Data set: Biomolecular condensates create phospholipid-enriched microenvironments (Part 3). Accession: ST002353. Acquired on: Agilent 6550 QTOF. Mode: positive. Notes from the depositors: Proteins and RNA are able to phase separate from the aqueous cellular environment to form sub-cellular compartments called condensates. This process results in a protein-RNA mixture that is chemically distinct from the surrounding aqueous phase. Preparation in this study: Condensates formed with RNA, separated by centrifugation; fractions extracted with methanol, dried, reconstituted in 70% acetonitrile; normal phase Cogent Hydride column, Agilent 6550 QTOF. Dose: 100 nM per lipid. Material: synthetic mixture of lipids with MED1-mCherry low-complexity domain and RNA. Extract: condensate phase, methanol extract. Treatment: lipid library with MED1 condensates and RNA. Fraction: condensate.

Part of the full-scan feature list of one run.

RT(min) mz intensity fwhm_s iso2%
9.18 220.145 4.9e4 15 -
9.19 209.118 6.7e4 93 -
9.21 238.116 5.4e4 121 -
9.22 223.206 7.2e4 126 -
9.26 210.135 3.2e5 11 -
9.26 132.065 2.2e5 31 -
9.26 118.050 1.2e5 28 -
9.27 159.076 6.1e4 12 -
9.29 106.049 1.3e5 7 -
9.29 164.091 1.0e5 7 -
9.29 60.044 5.3e4 252 -
9.31 446.260 1.2e5 10 -
9.31 343.111 7.7e4 43 -
9.31 519.488 7.0e4 11 -
9.36 290.269 1.0e5 10 -
9.36 291.130 6.0e4 13 -
9.36 503.457 5.1e4 10 -
9.42 329.097 2.0e6 29 2
9.44 385.091 1.6e5 30 -
9.47 307.116 2.1e7 34 3
9.47 203.103 1.6e5 27 -
9.47 261.108 1.0e5 26 -
9.49 174.076 1.2e5 29 -
9.51 201.087 7.6e4 23 -
9.57 490.286 8.5e4 11 -
9.61 263.088 3.9e5 13 -
9.61 326.379 8.3e4 11 -
9.64 249.109 8.4e5 13 -
9.65 205.082 7.9e4 19 -
9.67 360.363 9.1e4 10 -
9.69 342.337 6.4e4 11 -
9.70 127.050 2.1e5 9 -
9.70 315.081 1.4e5 8 -
9.72 293.100 9.8e5 9 2
9.72 298.347 6.7e4 10 -
9.72 306.130 5.0e4 34 -
9.74 134.060 2.0e5 9 -
9.74 122.060 5.1e4 9 -
9.75 163.086 1.1e5 10 -
9.75 107.049 6.8e4 10 -
9.75 203.067 6.6e4 8 -
9.77 332.331 2.0e5 10 -
9.77 423.431 5.1e4 10 -
9.79 314.305 5.0e4 9 -
9.80 534.312 7.2e4 9 -
9.85 292.115 1.0e7 11 -
9.85 293.115 1.2e6 9 2
9.85 314.096 5.8e5 15 -
9.85 395.400 7.5e4 11 -
9.85 270.315 6.5e4 10 -
9.87 430.389 9.0e4 11 -
9.87 188.103 7.7e4 12 -
9.90 217.082 5.1e5 11 -
9.90 304.300 1.5e5 10 -
9.90 189.087 6.9e4 13 -
9.90 428.374 4.9e4 11 -
9.92 266.212 6.3e4 29 -
9.94 636.143 5.6e4 7 -
9.97 316.321 8.3e4 10 -
9.97 356.280 6.8e4 10 -
9.97 345.037 4.9e4 9 -
9.99 402.358 1.1e5 11 -
10.00 219.174 1.1e5 12 -
10.02 288.255 7.3e4 8 -
10.02 230.248 7.0e4 12 -
10.02 578.338 5.0e4 10 -
10.07 288.290 2.6e5 9 -
10.09 509.395 5.8e4 10 -
10.12 279.208 9.7e5 12 2
10.13 274.274 7.8e4 10 -
10.13 173.092 7.2e4 22 -
10.15 155.081 3.6e5 10 -
10.17 59.059 1.0e5 25 -
10.18 351.228 1.1e5 26 -
10.23 295.203 1.3e5 13 -
10.25 335.233 1.5e5 27 -
10.28 284.331 7.4e4 10 -
10.33 277.192 4.2e6 12 -
10.33 125.071 1.6e5 9 -
10.35 607.159 3.6e5 8 20
10.37 130.159 6.5e5 11 -
10.40 293.167 1.0e6 9 -
10.45 199.119 9.2e4 20 -
10.45 234.109 8.7e4 10 -
10.46 369.384 5.9e4 11 -
10.50 235.180 1.9e5 7 -
10.50 118.086 9.8e4 15 -
10.50 138.091 6.7e4 8 -
10.55 210.134 4.5e5 5 -
10.55 239.176 8.9e4 5 -
10.55 338.292 7.1e4 9 -
10.55 362.327 6.7e4 8 -
10.55 210.186 5.9e4 7 -
10.55 187.108 5.3e4 5 -
10.56 124.087 8.3e4 6 -
10.56 143.118 6.2e4 5 -
10.56 226.192 6.2e4 6 -
10.56 406.353 5.9e4 8 -
10.58 122.096 1.1e6 5 -
10.58 192.160 1.0e5 5 -
